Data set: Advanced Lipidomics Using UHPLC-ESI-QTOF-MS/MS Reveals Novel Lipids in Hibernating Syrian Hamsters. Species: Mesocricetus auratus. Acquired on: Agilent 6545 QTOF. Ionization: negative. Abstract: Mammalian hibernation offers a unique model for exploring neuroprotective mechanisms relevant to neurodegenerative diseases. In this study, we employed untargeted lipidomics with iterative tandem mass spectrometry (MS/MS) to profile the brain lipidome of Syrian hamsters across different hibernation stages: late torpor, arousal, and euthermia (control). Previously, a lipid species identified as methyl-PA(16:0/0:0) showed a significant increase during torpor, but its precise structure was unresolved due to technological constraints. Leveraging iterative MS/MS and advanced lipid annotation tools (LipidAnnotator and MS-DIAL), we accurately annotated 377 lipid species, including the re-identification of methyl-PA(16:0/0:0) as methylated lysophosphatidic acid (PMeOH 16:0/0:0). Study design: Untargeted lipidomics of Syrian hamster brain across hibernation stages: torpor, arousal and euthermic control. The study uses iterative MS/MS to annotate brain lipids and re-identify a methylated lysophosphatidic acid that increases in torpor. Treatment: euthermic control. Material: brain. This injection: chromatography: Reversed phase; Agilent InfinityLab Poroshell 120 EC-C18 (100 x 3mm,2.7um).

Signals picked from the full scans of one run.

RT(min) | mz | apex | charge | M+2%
2.86 | 642.299 | 3.9e3 | 1 | 8
2.86 | 724.303 | 1.9e3 | 1 | -
2.86 | 586.291 | 1.0e3 | - | -
2.86 | 394.904 | 8.6e2 | - | -
2.87 | 664.281 | 8.0e2 | - | -
2.87 | 576.268 | 7.8e2 | - | -
2.88 | 668.293 | 7.7e2 | - | -
2.89 | 111.004 | 2.7e3 | - | -
2.89 | 524.299 | 4.7e3 | 1 | -
2.89 | 610.312 | 1.8e3 | 1 | -
2.90 | 692.315 | 1.6e3 | 1 | -
2.90 | 655.421 | 1.5e3 | 1 | -
2.90 | 493.254 | 1.2e3 | - | -
2.90 | 427.231 | 1.2e3 | - | -
2.91 | 411.251 | 3.6e3 | 1 | -
2.91 | 433.272 | 2.4e3 | 1 | -
2.91 | 285.264 | 1.6e3 | - | -
2.91 | 546.280 | 1.0e3 | 1 | -
2.91 | 437.245 | 8.5e2 | - | -
2.91 | 513.354 | 7.3e2 | - | -
2.92 | 341.305 | 3.2e3 | 1 | -
2.92 | 429.228 | 9.4e2 | - | -
2.92 | 515.347 | 8.6e2 | - | -
2.94 | 437.290 | 2.7e3 | - | -
2.95 | 309.221 | 8.1e2 | - | -
2.98 | 375.274 | 7.8e2 | - | -
2.99 | 470.938 | 8.1e2 | - | -
2.99 | 401.240 | 7.7e2 | - | -
2.99 | 387.252 | 1.3e3 | - | -
2.99 | 223.020 | 9.0e2 | - | -
3.00 | 158.938 | 1.0e3 | - | -
3.01 | 351.290 | 7.7e2 | - | -
3.04 | 407.316 | 1.7e3 | - | -
3.06 | 239.060 | 4.7e3 | 1 | 20
3.06 | 633.510 | 3.9e3 | 1 | -
3.06 | 313.078 | 2.5e3 | 1 | 22
3.06 | 518.288 | 1.5e3 | - | -
3.06 | 468.304 | 1.2e3 | - | -
3.06 | 519.292 | 9.7e2 | - | -
3.06 | 165.041 | 8.6e2 | - | -
